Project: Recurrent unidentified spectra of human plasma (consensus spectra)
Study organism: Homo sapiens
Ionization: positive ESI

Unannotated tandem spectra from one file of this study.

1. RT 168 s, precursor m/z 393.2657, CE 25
149.023: 4; 154.086: 37; 171.113: 21; 172.097: 45; 189.123: 7; 196.144: 19; 197.128: 5; 214.155: 13; 231.182: 5; 290.203: 9; 290.694: 16; 299.207: 23; 320.729: 4; 342.202: 6; 363.231: 8; 375.255: 5; 375.747: 14; 376.244: 5; 384.260: 41; 384.752: 58; 385.254: 23; 393.266: 100

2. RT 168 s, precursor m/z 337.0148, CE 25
80.947: 12; 95.085: 3; 197.076: 45; 210.050: 3; 214.090: 3; 215.086: 66; 216.087: 3; 223.055: 5; 241.066: 5; 249.034: 14; 266.049: 5; 267.045: 100; 268.048: 7; 285.056: 14; 286.064: 3; 293.024: 9; 295.021: 5; 308.900: 4; 311.035: 28; 313.205: 7; 319.194: 5; 335.167: 3

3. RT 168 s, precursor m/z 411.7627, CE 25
154.086: 16; 172.097: 100; 173.100: 7; 197.128: 3; 215.139: 3; 245.149: 4; 263.160: 30; 264.163: 3; 270.181: 2; 281.188: 2; 288.192: 3; 326.218: 13; 326.719: 3; 329.212: 2; 330.202: 8; 330.704: 2; 342.202: 2; 343.205: 2; 352.215: 8; 352.717: 3; 397.244: 2; 411.763: 83

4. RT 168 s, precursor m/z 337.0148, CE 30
80.947: 7; 81.069: 2; 154.085: 2; 196.080: 4; 197.076: 72; 198.077: 3; 214.090: 6; 215.087: 100; 216.088: 5; 223.055: 7; 224.063: 4; 241.066: 8; 249.034: 8; 266.049: 2; 267.045: 61; 268.048: 4; 285.056: 8; 293.025: 2; 308.900: 6; 311.035: 8; 313.205: 6; 319.194: 5

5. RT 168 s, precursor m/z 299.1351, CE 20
83.085: 1; 97.100: 1; 122.059: 1; 132.065: 1; 149.070: 1; 150.054: 1; 150.065: 1; 200.091: 6; 211.107: 1; 212.091: 1; 226.107: 1; 231.911: 1; 235.107: 1; 236.091: 2; 253.118: 9; 254.102: 1; 258.030: 1; 276.873: 1; 276.955: 1; 281.124: 16; 282.128: 1; 299.135: 100

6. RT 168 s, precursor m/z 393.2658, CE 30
154.086: 100; 155.089: 7; 171.113: 37; 172.097: 70; 189.123: 9; 196.144: 39; 197.128: 18; 214.155: 21; 269.173: 8; 281.689: 9; 290.203: 15; 290.694: 30; 291.196: 7; 299.208: 13; 299.699: 7; 342.203: 10; 367.234: 7; 375.747: 11; 384.260: 24; 384.752: 24; 385.254: 10; 393.266: 16

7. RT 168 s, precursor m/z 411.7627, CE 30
120.102: 2; 154.086: 34; 155.090: 3; 172.097: 100; 173.100: 7; 197.128: 9; 215.139: 4; 226.155: 3; 245.150: 5; 263.160: 20; 264.163: 2; 270.181: 4; 281.188: 4; 288.192: 7; 317.218: 2; 326.218: 5; 326.720: 2; 330.202: 2; 352.215: 2; 361.245: 4; 397.244: 4; 411.763: 11

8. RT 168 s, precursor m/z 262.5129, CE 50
55.054: 5; 67.054: 2; 81.070: 2; 82.065: 14; 83.049: 4; 99.068: 15; 108.081: 2; 110.060: 9; 110.096: 9; 111.044: 2; 126.091: 9; 136.076: 4; 153.102: 20; 154.086: 100; 155.090: 8; 171.113: 7; 172.097: 6; 184.121: 3; 196.145: 29; 197.129: 18; 197.148: 3; 214.155: 3

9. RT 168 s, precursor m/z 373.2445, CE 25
154.086: 74; 171.113: 22; 172.097: 74; 194.134: 12; 196.145: 5; 197.128: 17; 214.155: 9; 215.139: 13; 227.139: 6; 232.166: 11; 270.181: 35; 279.186: 100; 288.190: 6; 327.712: 9; 342.718: 38; 343.217: 10; 361.245: 48; 362.248: 7; 364.239: 45; 364.741: 17; 367.234: 8; 373.244: 96

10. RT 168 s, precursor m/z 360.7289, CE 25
118.086: 5; 153.102: 6; 154.086: 69; 155.090: 5; 171.113: 87; 172.097: 100; 173.100: 7; 175.119: 2; 197.129: 17; 245.150: 4; 262.176: 22; 263.160: 23; 264.164: 1; 270.181: 11; 288.192: 38; 288.684: 4; 289.195: 4; 301.048: 3; 319.059: 2; 337.205: 1; 342.308: 2; 360.729: 10

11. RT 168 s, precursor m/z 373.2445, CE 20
154.086: 6; 171.113: 3; 172.097: 12; 197.128: 1; 215.139: 2; 232.166: 2; 270.181: 6; 279.186: 13; 287.700: 1; 299.700: 1; 327.713: 1; 336.718: 2; 342.202: 1; 342.718: 13; 343.219: 4; 361.244: 11; 362.247: 2; 364.239: 17; 364.741: 6; 365.242: 1; 367.234: 1; 373.245: 100

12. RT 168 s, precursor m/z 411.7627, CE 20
154.086: 2; 172.097: 19; 173.100: 1; 215.139: 1; 263.160: 8; 264.164: 1; 315.689: 1; 326.218: 4; 326.720: 1; 329.212: 2; 329.714: 1; 330.202: 2; 330.704: 1; 352.215: 4; 352.717: 1; 411.763: 100

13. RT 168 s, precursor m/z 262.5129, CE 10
172.097: 4; 184.121: 7; 193.126: 2; 214.155: 2; 250.834: 4; 251.165: 1; 256.838: 100; 257.172: 40; 257.840: 1

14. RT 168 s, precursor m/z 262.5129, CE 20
121.091: 4; 154.086: 39; 155.090: 3; 171.113: 6; 172.097: 34; 184.121: 100; 189.123: 3; 193.126: 15; 194.132: 3; 196.145: 18; 197.129: 8; 208.814: 6; 213.171: 4; 214.155: 17; 231.182: 4; 239.187: 5; 245.227: 3; 250.834: 7; 251.162: 4; 256.837: 22; 257.172: 9; 257.197: 8

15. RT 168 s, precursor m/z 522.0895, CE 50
55.052: 2; 56.047: 23; 67.052: 4; 69.068: 3; 81.068: 4; 86.094: 2; 95.083: 4; 102.053: 100; 104.105: 2; 110.069: 3; 131.080: 6; 132.001: 3; 132.064: 8; 159.075: 4; 160.059: 10; 177.085: 16; 184.072: 5; 189.085: 5; 235.091: 3; 243.031: 4; 264.267: 3; 265.271: 4

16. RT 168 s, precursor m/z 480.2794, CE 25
154.086: 1; 215.139: 2; 480.279: 100

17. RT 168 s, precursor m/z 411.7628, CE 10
410.764: 7; 411.114: 2; 411.267: 6; 411.361: 1; 411.763: 100

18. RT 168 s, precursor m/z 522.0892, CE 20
102.053: 3; 104.105: 1; 132.001: 1; 159.074: 2; 177.085: 100; 178.089: 4; 184.072: 2; 235.091: 49; 236.094: 2; 264.267: 2; 265.271: 2; 289.010: 2; 347.016: 6; 503.501: 5

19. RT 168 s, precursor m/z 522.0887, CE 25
102.053: 10; 104.105: 2; 131.079: 1; 132.001: 1; 159.075: 4; 177.085: 100; 178.089: 3; 184.072: 3; 217.080: 3; 235.091: 43; 236.095: 1; 243.031: 1; 257.073: 1; 264.267: 2; 265.271: 3; 281.266: 1; 289.011: 2; 301.037: 1; 317.002: 1; 347.016: 7; 503.501: 8; 504.505: 2

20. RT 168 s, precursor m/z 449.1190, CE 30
80.946: 2; 110.070: 2; 211.038: 3; 229.048: 27; 233.044: 5; 247.059: 38; 248.062: 2; 265.070: 2; 273.039: 100; 274.042: 5; 291.049: 45; 292.053: 2; 317.002: 4; 345.981: 2; 351.015: 3; 362.001: 2; 363.987: 2; 395.002: 2; 420.985: 12; 431.107: 4; 438.996: 7; 449.119: 5

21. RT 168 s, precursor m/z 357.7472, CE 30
62.060: 5; 154.086: 100; 155.089: 7; 172.097: 27; 197.128: 34; 200.158: 9; 214.155: 4; 215.139: 57; 216.143: 5; 227.114: 25; 242.168: 5; 244.140: 37; 255.175: 13; 264.191: 26; 285.702: 6; 294.216: 5; 327.221: 9; 329.229: 6; 340.228: 5; 348.742: 17; 349.234: 11; 357.747: 19

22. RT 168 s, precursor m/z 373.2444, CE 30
100.076: 5; 118.086: 5; 154.086: 100; 155.089: 7; 171.113: 18; 172.097: 54; 194.134: 10; 196.144: 10; 197.128: 29; 214.155: 9; 215.139: 11; 227.139: 5; 232.166: 6; 269.174: 4; 270.181: 32; 279.186: 59; 288.191: 7; 342.718: 8; 361.244: 29; 364.239: 9; 367.234: 8; 373.245: 9

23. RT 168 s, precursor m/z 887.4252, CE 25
80.945: 3; 210.047: 4; 217.079: 3; 245.074: 10; 316.111: 3; 373.133: 2; 460.166: 2; 628.999: 2; 629.334: 2; 782.053: 2; 782.387: 3; 805.731: 2; 806.069: 5; 806.401: 3; 809.945: 4; 848.746: 2; 849.082: 3; 881.089: 5; 881.418: 7; 881.749: 2; 882.087: 3; 887.424: 100

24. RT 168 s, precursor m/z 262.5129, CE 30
82.065: 3; 99.068: 10; 110.060: 3; 110.096: 5; 121.091: 4; 126.091: 3; 153.102: 10; 154.086: 100; 155.090: 8; 171.113: 14; 172.097: 27; 175.115: 5; 184.121: 66; 196.145: 46; 197.128: 25; 197.148: 4; 198.132: 3; 213.171: 5; 214.155: 18; 231.182: 3; 239.187: 7; 257.197: 5

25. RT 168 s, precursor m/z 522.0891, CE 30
80.946: 2; 102.053: 27; 104.105: 2; 131.079: 2; 132.001: 2; 159.074: 7; 160.058: 2; 177.085: 100; 178.089: 4; 184.072: 5; 189.085: 2; 217.080: 4; 235.091: 25; 243.032: 3; 264.267: 4; 265.271: 4; 280.262: 2; 281.266: 3; 317.002: 2; 347.016: 6; 503.501: 8; 504.504: 2

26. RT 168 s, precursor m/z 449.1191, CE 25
229.048: 9; 233.043: 2; 247.059: 13; 273.039: 100; 274.042: 5; 291.049: 48; 292.052: 3; 317.003: 3; 332.975: 1; 345.979: 2; 348.071: 2; 362.001: 2; 362.063: 1; 374.087: 3; 382.964: 2; 407.328: 2; 420.985: 11; 426.998: 2; 431.108: 14; 432.111: 1; 438.996: 8; 449.119: 29

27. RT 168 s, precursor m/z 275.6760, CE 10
138.055: 6; 154.086: 10; 166.107: 22; 168.066: 4; 172.097: 48; 173.100: 4; 182.120: 15; 184.121: 9; 186.076: 9; 193.126: 4; 202.131: 30; 207.135: 4; 214.918: 6; 232.831: 8; 232.928: 6; 245.150: 100; 266.164: 6; 267.173: 39; 268.166: 9; 269.159: 5; 269.821: 25; 270.155: 4

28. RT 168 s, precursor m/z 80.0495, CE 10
51.023: 1; 53.039: 2; 56.965: 59; 60.044: 2; 60.958: 1; 60.986: 1; 61.007: 1; 61.040: 4; 68.008: 2; 70.013: 17; 74.976: 2; 77.013: 5; 77.039: 2; 80.049: 100

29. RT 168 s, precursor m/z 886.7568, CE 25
80.945: 54; 170.967: 24; 210.047: 55; 217.079: 49; 245.074: 100; 316.111: 40; 460.165: 26; 571.198: 22; 629.000: 27; 782.054: 35; 782.390: 29; 805.733: 42; 806.068: 76; 806.401: 38; 809.949: 31; 848.746: 30; 849.081: 43; 849.418: 24; 881.090: 52; 881.420: 95; 881.750: 77; 882.085: 39

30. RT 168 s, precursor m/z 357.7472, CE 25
62.060: 4; 154.086: 57; 155.089: 4; 172.097: 27; 197.128: 23; 200.157: 4; 215.139: 74; 216.142: 7; 227.114: 12; 244.140: 36; 255.175: 5; 264.191: 29; 285.702: 4; 294.216: 9; 327.220: 15; 327.723: 6; 329.230: 10; 340.228: 6; 348.742: 42; 349.234: 20; 349.735: 5; 357.747: 100

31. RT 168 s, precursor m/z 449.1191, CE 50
56.963: 19; 132.001: 6; 150.006: 30; 154.085: 5; 157.063: 12; 162.006: 5; 164.022: 10; 168.016: 14; 172.027: 6; 175.074: 14; 182.032: 5; 185.058: 10; 203.069: 22; 211.038: 54; 217.048: 9; 221.080: 5; 229.048: 100; 231.028: 4; 233.043: 5; 247.059: 48; 273.038: 7; 290.994: 23

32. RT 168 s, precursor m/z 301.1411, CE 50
55.054: 16; 56.965: 100; 67.054: 14; 70.065: 15; 71.049: 37; 72.081: 41; 81.070: 14; 84.081: 15; 84.960: 18; 85.028: 97; 86.096: 46; 96.957: 39; 108.081: 11; 113.060: 11; 120.081: 13; 134.060: 19; 134.996: 12; 146.996: 11; 151.086: 13; 190.954: 13; 206.049: 14; 224.059: 23

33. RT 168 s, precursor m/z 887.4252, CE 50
70.062: 38; 83.057: 5; 84.041: 14; 84.078: 10; 88.036: 9; 102.052: 21; 110.068: 100; 111.072: 5; 112.084: 9; 129.099: 12; 181.058: 17; 183.074: 6; 195.085: 7; 199.069: 12; 215.136: 11; 217.079: 46; 225.096: 7; 239.111: 6; 245.074: 29; 253.091: 9; 267.107: 6; 306.117: 6

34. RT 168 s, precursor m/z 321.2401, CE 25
80.948: 7; 84.045: 13; 84.081: 32; 86.097: 23; 88.039: 6; 95.086: 7; 102.055: 12; 110.072: 19; 120.081: 7; 130.050: 7; 166.061: 6; 173.012: 5; 198.058: 8; 200.054: 8; 201.123: 14; 212.056: 9; 222.044: 13; 240.054: 13; 249.098: 7; 267.109: 7; 280.003: 5; 321.240: 100

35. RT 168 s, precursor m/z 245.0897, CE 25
56.965: 26; 70.065: 11; 84.081: 14; 84.960: 44; 85.029: 51; 86.097: 15; 98.021: 79; 102.970: 14; 116.107: 13; 133.101: 10; 142.063: 39; 158.996: 18; 162.991: 11; 177.007: 24; 178.054: 19; 188.068: 13; 196.065: 10; 203.053: 16; 222.044: 20; 228.123: 19; 240.054: 11; 245.089: 100

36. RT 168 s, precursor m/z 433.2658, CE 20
80.946: 2; 98.982: 3; 171.111: 14; 172.095: 3; 208.952: 2; 210.949: 2; 243.031: 2; 244.013: 2; 256.983: 2; 262.175: 20; 263.159: 14; 288.003: 1; 374.962: 3; 383.955: 2; 385.003: 2; 405.001: 2; 409.976: 2; 410.982: 2; 415.968: 2; 427.937: 2; 428.993: 9; 433.265: 100

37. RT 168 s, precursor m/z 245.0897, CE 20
56.965: 2; 84.960: 5; 85.029: 5; 86.097: 2; 98.021: 18; 102.970: 3; 120.981: 2; 142.063: 11; 158.996: 2; 162.991: 2; 177.007: 4; 185.081: 2; 188.068: 4; 195.018: 2; 196.064: 2; 203.053: 8; 220.997: 4; 222.044: 5; 228.123: 3; 240.055: 5; 241.002: 2; 245.090: 100

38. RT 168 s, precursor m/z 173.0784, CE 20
55.054: 1; 62.060: 2; 82.065: 2; 83.049: 1; 90.903: 1; 110.060: 3; 111.044: 1; 114.055: 1; 126.091: 4; 126.128: 1; 131.930: 2; 131.974: 1; 144.102: 10; 149.940: 8; 149.961: 1; 149.985: 1; 154.086: 61; 155.090: 5; 167.951: 1; 173.078: 100

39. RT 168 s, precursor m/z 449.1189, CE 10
273.038: 1; 361.054: 3; 404.985: 2; 407.328: 1; 422.996: 1; 430.953: 1; 430.995: 1; 431.109: 3; 431.988: 1; 444.992: 1; 449.119: 100

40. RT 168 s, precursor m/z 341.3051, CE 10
55.005: 1; 92.937: 1; 146.985: 1; 264.832: 1; 265.035: 1; 270.184: 1; 341.305: 100

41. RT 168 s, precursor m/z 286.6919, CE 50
55.054: 4; 82.065: 11; 83.049: 3; 99.068: 8; 100.076: 2; 108.081: 1; 110.060: 9; 110.096: 8; 111.044: 3; 126.091: 9; 136.076: 3; 153.102: 18; 154.086: 100; 155.090: 6; 171.113: 9; 172.097: 8; 184.121: 2; 196.145: 20; 197.128: 18; 198.132: 1; 214.155: 2; 239.187: 2

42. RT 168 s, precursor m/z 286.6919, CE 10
171.113: 1; 172.097: 1; 214.155: 1; 269.173: 1; 278.178: 14; 279.182: 1; 286.692: 100

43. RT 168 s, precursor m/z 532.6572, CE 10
217.080: 1; 245.076: 4; 529.054: 1; 529.254: 2; 529.455: 2; 529.654: 1; 532.657: 100

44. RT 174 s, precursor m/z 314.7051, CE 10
242.168: 1; 305.700: 3; 306.191: 2; 306.693: 1; 314.705: 100

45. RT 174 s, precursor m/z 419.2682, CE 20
71.086: 1; 85.101: 1; 149.023: 1; 154.086: 2; 166.107: 9; 172.097: 3; 197.128: 1; 215.139: 7; 288.192: 1; 306.202: 2; 325.210: 1; 336.718: 9; 337.220: 3; 362.229: 1; 367.234: 1; 385.245: 2; 388.742: 2; 389.243: 1; 401.238: 1; 410.263: 3; 410.764: 1; 419.268: 100

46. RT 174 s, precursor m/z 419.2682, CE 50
82.065: 3; 110.060: 3; 110.096: 9; 118.086: 7; 126.091: 3; 136.076: 2; 148.097: 3; 149.023: 2; 153.102: 4; 154.086: 100; 155.089: 7; 166.107: 13; 171.113: 4; 172.097: 7; 184.121: 2; 192.123: 3; 196.144: 12; 197.128: 32; 198.132: 3; 214.155: 4; 215.139: 4; 270.181: 3

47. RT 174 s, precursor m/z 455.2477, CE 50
118.086: 2; 153.102: 2; 154.086: 17; 164.921: 2; 171.113: 5; 172.097: 3; 193.095: 6; 197.128: 2; 200.137: 7; 222.121: 4; 253.163: 14; 284.158: 10; 285.142: 4; 327.200: 100; 328.185: 7; 328.203: 8; 381.211: 9; 455.247: 71

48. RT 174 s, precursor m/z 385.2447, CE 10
384.261: 1; 385.245: 100; 385.344: 3

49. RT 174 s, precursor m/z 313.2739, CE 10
91.054: 6; 149.023: 4; 205.085: 2; 216.955: 2; 226.983: 1; 239.236: 1; 248.900: 2; 248.992: 4; 266.911: 2; 267.002: 4; 270.974: 3; 272.007: 4; 272.964: 2; 277.216: 1; 285.278: 2; 288.984: 3; 290.018: 2; 290.055: 1; 290.971: 1; 295.227: 2; 308.900: 1; 313.273: 100

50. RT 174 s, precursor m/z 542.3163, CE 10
542.316: 100

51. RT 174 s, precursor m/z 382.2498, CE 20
154.086: 5; 171.113: 4; 172.097: 3; 197.128: 3; 215.139: 27; 216.143: 2; 262.176: 1; 275.184: 1; 288.192: 3; 306.203: 9; 307.206: 1; 336.718: 6; 337.220: 2; 351.724: 1; 367.234: 1; 373.245: 2; 373.737: 2; 382.250: 100

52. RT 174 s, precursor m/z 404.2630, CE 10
215.139: 1; 404.263: 100

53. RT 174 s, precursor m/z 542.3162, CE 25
542.316: 100

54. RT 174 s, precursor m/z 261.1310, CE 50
55.054: 10; 55.934: 16; 56.964: 100; 67.054: 11; 69.069: 11; 70.064: 9; 72.937: 7; 79.054: 9; 81.069: 9; 84.044: 7; 84.080: 8; 84.959: 45; 90.947: 11; 91.054: 12; 93.069: 10; 102.970: 14; 105.069: 8; 116.985: 8; 120.080: 10; 120.980: 8; 134.996: 9; 150.007: 10

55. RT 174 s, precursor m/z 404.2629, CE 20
154.086: 7; 172.097: 2; 197.128: 6; 215.139: 55; 216.143: 5; 288.192: 3; 297.197: 1; 306.202: 14; 307.206: 2; 310.205: 2; 373.737: 2; 379.255: 2; 395.259: 2; 395.759: 1; 404.263: 100

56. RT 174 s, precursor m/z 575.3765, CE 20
81.070: 1; 95.086: 1; 100.076: 5; 191.139: 1; 263.237: 1; 313.273: 1; 344.218: 2; 385.244: 6; 575.376: 100

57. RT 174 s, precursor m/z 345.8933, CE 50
58.065: 10; 82.065: 7; 84.081: 2; 100.076: 3; 102.091: 26; 110.060: 6; 110.096: 11; 118.086: 9; 126.091: 7; 135.113: 2; 136.076: 2; 140.071: 4; 153.102: 3; 154.086: 100; 155.089: 8; 158.081: 3; 171.113: 2; 172.097: 27; 196.144: 4; 197.128: 30; 198.132: 3; 270.181: 5

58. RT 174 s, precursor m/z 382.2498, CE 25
154.086: 35; 155.089: 3; 172.097: 9; 184.120: 4; 197.128: 21; 215.139: 100; 216.143: 8; 230.154: 3; 245.150: 3; 275.184: 5; 288.192: 10; 288.694: 2; 305.218: 3; 306.203: 31; 307.206: 3; 336.718: 29; 337.220: 9; 351.724: 3; 367.234: 10; 373.245: 4; 373.736: 4; 382.250: 59

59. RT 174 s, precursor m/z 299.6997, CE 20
154.086: 17; 155.090: 1; 171.113: 1; 172.097: 63; 173.100: 4; 189.123: 7; 197.129: 1; 206.143: 2; 214.155: 3; 215.139: 1; 227.163: 6; 260.168: 1; 269.173: 2; 290.694: 22; 291.185: 13; 291.687: 3; 299.700: 100

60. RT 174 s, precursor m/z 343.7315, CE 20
114.103: 5; 115.087: 3; 154.086: 12; 171.113: 4; 172.097: 11; 197.128: 5; 215.139: 25; 232.165: 6; 269.173: 3; 299.700: 49; 300.201: 13; 304.200: 4; 320.729: 3; 325.721: 5; 326.212: 5; 329.734: 12; 330.235: 4; 334.726: 100; 335.220: 47; 335.720: 15; 336.222: 3; 343.731: 98
